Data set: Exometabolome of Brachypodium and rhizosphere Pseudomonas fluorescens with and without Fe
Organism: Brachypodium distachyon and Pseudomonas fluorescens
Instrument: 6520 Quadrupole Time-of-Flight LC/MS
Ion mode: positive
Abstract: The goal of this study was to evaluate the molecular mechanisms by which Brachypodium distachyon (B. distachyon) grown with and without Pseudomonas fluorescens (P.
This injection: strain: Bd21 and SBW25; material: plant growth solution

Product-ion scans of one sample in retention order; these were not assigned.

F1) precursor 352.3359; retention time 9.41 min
Masse 55.0525 Int. 9, Masse 59.0304 Int. 100, Masse 59.0628 Int. 5, Masse 60.0311 Int. 9, Masse 74.0475 Int. 18, Masse 75.0264 Int. 16, Masse 77.0410 Int. 7, Masse 85.0453 Int. 18,
Masse 86.0449 Int. 9, Masse 93.0358 Int. 13, Masse 99.0610 Int. 9, Masse 100.0578 Int. 5, Masse 113.0748 Int. 9, Masse 275.7885 Int. 9

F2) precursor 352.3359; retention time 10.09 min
Masse 57.0145 Int. 11, Masse 59.0301 Int. 100, Masse 67.0527 Int. 22, Masse 69.0673 Int. 11, Masse 73.0454 Int. 95, Masse 75.0255 Int. 21, Masse 77.0422 Int. 11, Masse 85.0435 Int. 9,
Masse 87.0618 Int. 17, Masse 119.0863 Int. 10, Masse 189.1623 Int. 10, Masse 250.8789 Int. 11, Masse 262.8333 Int. 11, Masse 352.3309 Int. 9

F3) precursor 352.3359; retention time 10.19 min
Masse 55.0531 Int. 21, Masse 59.0306 Int. 100, Masse 59.0631 Int. 5, Masse 60.0317 Int. 21, Masse 61.0089 Int. 8, Masse 67.0519 Int. 9, Masse 73.0469 Int. 41, Masse 77.0408 Int. 23,
Masse 79.0201 Int. 13, Masse 94.8861 Int. 4, Masse 140.9157 Int. 14, Masse 158.9012 Int. 13, Masse 280.7906 Int. 6, Masse 310.8707 Int. 13

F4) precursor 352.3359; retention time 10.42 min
Masse 55.0549 Int. 9, Masse 59.0306 Int. 100, Masse 59.0638 Int. 6, Masse 60.0337 Int. 17, Masse 61.0102 Int. 9, Masse 69.0686 Int. 12, Masse 71.0824 Int. 10, Masse 73.0456 Int. 7,
Masse 81.0190 Int. 9, Masse 85.0449 Int. 6, Masse 103.0545 Int. 9, Masse 211.8757 Int. 4, Masse 273.0679 Int. 5

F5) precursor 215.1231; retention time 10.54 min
Masse 55.0550 Int. 34, Masse 56.9634 Int. 73, Masse 95.0092 Int. 34, Masse 118.0833 Int. 23, Masse 138.8982 Int. 33, Masse 141.0212 Int. 34, Masse 146.8947 Int. 23, Masse 152.9487 Int. 33,
Masse 154.9071 Int. 33, Masse 157.0617 Int. 35, Masse 168.9526 Int. 33, Masse 179.8760 Int. 26, Masse 194.9699 Int. 37, Masse 215.1227 Int. 100

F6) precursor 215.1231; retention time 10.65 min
Masse 55.9335 Int. 97, Masse 56.9408 Int. 93, Masse 56.9646 Int. 98, Masse 67.0972 Int. 54, Masse 71.0482 Int. 93, Masse 72.9360 Int. 91, Masse 84.9596 Int. 99, Masse 100.0738 Int. 78,
Masse 116.9320 Int. 91, Masse 136.8951 Int. 81, Masse 138.8951 Int. 90, Masse 154.9033 Int. 85, Masse 158.0810 Int. 100, Masse 194.7648 Int. 46

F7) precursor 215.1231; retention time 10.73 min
Masse 55.9325 Int. 97, Masse 84.9564 Int. 52, Masse 92.9621 Int. 65, Masse 99.0520 Int. 26, Masse 105.0714 Int. 98, Masse 112.9864 Int. 99, Masse 116.9287 Int. 100, Masse 138.8926 Int. 42,
Masse 160.8940 Int. 28, Masse 163.1213 Int. 30, Masse 168.0271 Int. 16, Masse 171.8318 Int. 28, Masse 198.9663 Int. 98, Masse 210.1741 Int. 49

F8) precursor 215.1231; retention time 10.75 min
Masse 55.0518 Int. 10, Masse 72.0042 Int. 13, Masse 72.9357 Int. 68, Masse 78.9592 Int. 28, Masse 85.0878 Int. 9, Masse 88.9621 Int. 4, Masse 96.9879 Int. 9, Masse 115.0546 Int. 34,
Masse 128.0627 Int. 33, Masse 136.8972 Int. 100, Masse 136.9608 Int. 5, Masse 137.9025 Int. 26, Masse 142.1342 Int. 7, Masse 196.8272 Int. 17

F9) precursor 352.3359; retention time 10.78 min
Masse 59.0304 Int. 72, Masse 67.0527 Int. 11, Masse 73.0457 Int. 100, Masse 75.0256 Int. 41, Masse 75.0434 Int. 17, Masse 77.0409 Int. 11, Masse 87.0606 Int. 24, Masse 99.0619 Int. 20,
Masse 102.9415 Int. 10, Masse 113.0771 Int. 17, Masse 123.1178 Int. 9, Masse 125.1296 Int. 10, Masse 127.0929 Int. 10, Masse 249.2586 Int. 10

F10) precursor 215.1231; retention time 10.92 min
Masse 55.9333 Int. 48, Masse 109.0623 Int. 39, Masse 111.0399 Int. 38, Masse 113.0155 Int. 49, Masse 133.0638 Int. 47, Masse 138.8974 Int. 50, Masse 138.9655 Int. 52, Masse 158.9256 Int. 47,
Masse 166.9974 Int. 37, Masse 187.8885 Int. 48, Masse 197.0355 Int. 33, Masse 198.1161 Int. 30, Masse 198.9151 Int. 36, Masse 215.1258 Int. 100

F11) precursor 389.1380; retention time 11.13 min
Masse 102.0540 Int. 12, Masse 120.9251 Int. 4, Masse 149.0222 Int. 66, Masse 149.1891 Int. 5, Masse 160.9924 Int. 11, Masse 189.2208 Int. 5, Masse 246.8002 Int. 11, Masse 277.1297 Int. 9,
Masse 310.8442 Int. 6, Masse 327.1394 Int. 18, Masse 329.0763 Int. 5, Masse 330.1195 Int. 11, Masse 337.8880 Int. 8, Masse 389.1404 Int. 100

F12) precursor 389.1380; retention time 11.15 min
Masse 74.0213 Int. 38, Masse 89.0768 Int. 39, Masse 121.0268 Int. 77, Masse 128.8908 Int. 26, Masse 144.0164 Int. 25, Masse 149.0216 Int. 100, Masse 173.0630 Int. 39, Masse 176.9352 Int. 19,
Masse 190.8978 Int. 40, Masse 280.7536 Int. 17, Masse 290.8139 Int. 34, Masse 297.7911 Int. 38, Masse 346.1412 Int. 38, Masse 376.6911 Int. 27
